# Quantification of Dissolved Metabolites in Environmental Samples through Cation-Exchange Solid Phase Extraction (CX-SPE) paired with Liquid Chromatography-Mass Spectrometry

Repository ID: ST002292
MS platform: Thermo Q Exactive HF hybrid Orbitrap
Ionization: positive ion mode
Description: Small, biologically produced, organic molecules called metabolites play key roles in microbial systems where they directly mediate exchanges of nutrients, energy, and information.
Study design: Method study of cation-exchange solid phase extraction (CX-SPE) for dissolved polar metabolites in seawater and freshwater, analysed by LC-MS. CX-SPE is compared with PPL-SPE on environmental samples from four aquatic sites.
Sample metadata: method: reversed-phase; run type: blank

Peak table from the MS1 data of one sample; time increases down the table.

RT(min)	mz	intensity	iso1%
1.75	130.967	9.7e4	-
1.75	110.522	8.7e4	-
1.75	222.548	6.7e4	-
1.75	114.074	9.6e4	-
1.75	204.160	5.5e4	-
1.76	328.161	1.5e5	-
1.76	102.533	5.5e4	-
1.76	159.102	5.1e4	-
1.76	210.170	9.9e4	-
1.77	141.102	1.0e5	-
1.77	277.096	1.0e5	-
1.77	110.522	8.8e4	-
1.77	316.099	4.5e4	-
1.78	99.014	7.5e4	-
1.78	99.056	4.0e4	-
1.79	113.060	2.1e5	-
1.80	110.522	1.1e5	-
1.81	213.277	6.1e4	-
1.81	214.907	5.4e4	-
1.81	154.086	3.9e4	-
1.81	279.087	1.2e5	-
1.82	173.080	4.3e4	-
1.82	151.073	1.1e5	-
1.82	280.176	4.1e4	-
1.83	257.100	8.8e4	-
1.83	111.117	5.3e4	-
1.83	273.127	1.7e5	-
1.83	144.081	7.8e4	-
1.83	252.144	5.2e4	-
1.83	209.981	4.3e4	-
1.84	151.075	1.2e5	-
1.84	222.549	6.8e4	-
1.85	188.564	2.3e5	-
1.85	102.533	5.3e4	-
1.86	110.522	8.4e4	-
1.87	243.121	6.1e4	-
1.88	183.102	1.9e5	-
1.88	246.170	1.6e5	-
1.88	165.091	7.6e4	-
1.89	208.133	1.4e5	-
1.89	99.014	9.4e4	-
1.89	125.071	3.8e4	-
1.90	116.107	2.0e5	-
1.90	110.522	7.4e4	-
1.90	123.049	4.1e4	-
1.91	223.097	5.3e4	-
1.91	157.086	1.8e5	-
1.92	139.076	1.6e5	-
1.92	202.144	6.8e4	-
1.92	179.068	3.9e4	-
1.93	174.113	9.8e4	-
1.93	127.983	3.9e4	-
1.93	97.515	7.8e4	-
1.94	222.550	5.2e4	-
1.94	102.533	5.0e4	-
1.95	298.223	1.7e5	15
1.95	253.165	1.7e5	-
1.95	155.994	6.6e4	-
1.95	183.989	6.1e4	-
1.95	161.081	4.4e4	-
1.95	270.191	2.2e5	-
1.95	244.050	4.1e4	-
1.96	275.147	2.3e5	13
1.96	115.076	1.9e5	-
1.96	149.035	9.0e4	-
1.96	198.993	6.2e4	-
1.96	151.112	5.3e4	-
1.97	137.015	4.5e4	-
1.97	227.175	6.8e4	-
1.98	284.171	8.4e4	-
1.98	289.126	5.2e4	-
1.98	312.202	5.1e4	-
1.99	202.994	4.1e4	-
2.00	152.107	9.1e4	-
2.00	155.070	1.4e5	-
2.00	190.108	1.4e5	-
2.00	185.081	4.4e4	-
2.01	137.060	1.1e5	-
2.01	173.081	9.0e4	-
2.01	102.533	5.7e4	-
2.01	137.015	4.0e4	-
2.01	136.112	1.2e5	-
2.01	218.139	7.7e4	-
2.01	195.063	5.6e4	-
2.02	223.154	5.2e4	-
2.02	183.989	5.2e4	-
2.02	147.044	4.0e4	-
2.03	138.055	4.2e4	-
2.03	202.108	4.0e4	-
2.03	152.095	1.5e5	-
2.03	165.568	1.2e5	-
2.03	253.055	6.7e4	-
2.03	254.093	6.4e4	-
2.03	123.097	5.8e4	-
2.03	285.071	5.2e4	-
2.03	132.075	5.2e4	-
2.03	231.083	4.0e4	-
2.04	170.106	1.9e5	19
2.04	154.060	1.6e5	-
2.04	145.055	1.5e5	-
2.04	190.078	1.5e5	-
2.04	257.076	1.4e5	-
2.04	139.092	9.6e4	-
2.04	294.081	8.6e4	-
2.04	142.552	8.3e4	-
2.04	252.098	7.5e4	-
2.04	230.139	5.2e4	-
2.04	271.065	4.8e4	-
2.04	293.075	4.3e4	-
2.04	214.253	4.1e4	-
2.04	110.522	9.8e4	-
2.04	153.557	6.9e4	-
2.04	256.070	4.6e4	-
2.04	144.552	4.3e4	-
2.05	166.086	4.0e4	-
2.05	149.079	6.1e4	-
2.05	222.170	5.7e4	-
2.06	199.094	1.6e5	-
2.06	177.112	6.0e4	-
2.06	102.533	5.8e4	-
2.07	101.060	1.6e5	-
2.07	214.054	3.9e4	-
2.08	103.017	5.1e4	-
2.09	298.186	6.4e4	-
2.09	303.142	4.1e4	-
2.10	99.014	7.3e4	-
2.10	183.078	6.4e4	-
2.11	365.158	1.2e5	-
2.11	253.191	8.5e4	-
2.11	143.070	6.6e4	-
2.11	148.112	4.5e4	-
2.11	245.916	4.3e4	-
2.11	137.015	4.1e4	-
2.11	91.055	2.3e5	-
2.14	183.102	1.0e5	-
2.14	314.218	4.9e4	-
2.14	141.047	4.4e4	-
2.15	156.041	4.9e4	-
2.16	174.113	4.7e4	-
2.16	190.058	4.1e4	-
2.16	177.055	1.6e5	-
2.17	341.181	2.8e5	14
2.17	363.163	2.3e5	-
2.17	268.176	1.0e5	-
2.17	296.207	4.9e4	-
2.17	168.961	3.9e4	-
2.18	110.522	1.0e5	-
2.18	102.533	4.9e4	-
2.18	273.131	1.2e5	-
2.19	203.139	4.5e4	-
2.21	169.086	1.4e5	-
2.21	110.522	1.0e5	-
2.21	227.175	3.8e4	-
2.22	99.014	5.8e4	-
2.22	167.549	1.9e5	-
2.22	222.550	6.3e4	-
2.23	161.081	4.1e4	-
2.24	221.088	4.3e4	-
2.24	102.533	6.9e4	-
2.24	230.065	4.1e4	-
2.24	182.024	4.0e4	-
2.25	243.066	7.5e4	-
2.25	237.134	4.3e4	-
2.25	99.014	6.6e4	-
2.25	259.116	4.2e4	-
2.26	219.092	6.7e4	-
2.26	140.998	5.3e4	-
2.28	372.187	8.8e4	-
2.29	274.090	5.0e4	-
2.30	208.133	6.0e4	-
2.30	289.163	3.9e4	-
2.31	252.055	3.9e4	-
2.31	154.159	2.2e5	-
2.31	155.070	1.0e5	-
2.32	99.014	5.8e4	-
2.33	188.564	1.9e5	-
2.33	177.056	1.5e5	-
2.34	102.533	6.0e4	-
2.34	99.014	6.0e4	-
2.34	263.926	4.0e4	-
2.34	133.029	3.9e4	-
2.35	198.103	7.4e4	-
2.36	152.095	4.5e4	-
2.36	159.052	4.0e4	-
2.37	137.076	4.7e4	-
2.37	179.087	1.4e5	21
2.38	222.550	6.4e4	-
2.40	99.014	6.2e4	-
2.40	124.076	4.7e4	-
2.41	130.967	9.5e4	-
2.43	110.522	9.7e4	-
2.43	259.152	7.5e4	-
2.44	188.564	2.1e5	-
2.45	223.097	6.3e4	-
2.45	156.041	5.5e4	-
2.47	110.522	9.3e4	-
2.47	217.107	4.0e4	-
2.48	296.171	1.2e5	-
2.48	324.202	4.1e4	-
2.49	301.126	7.0e4	-
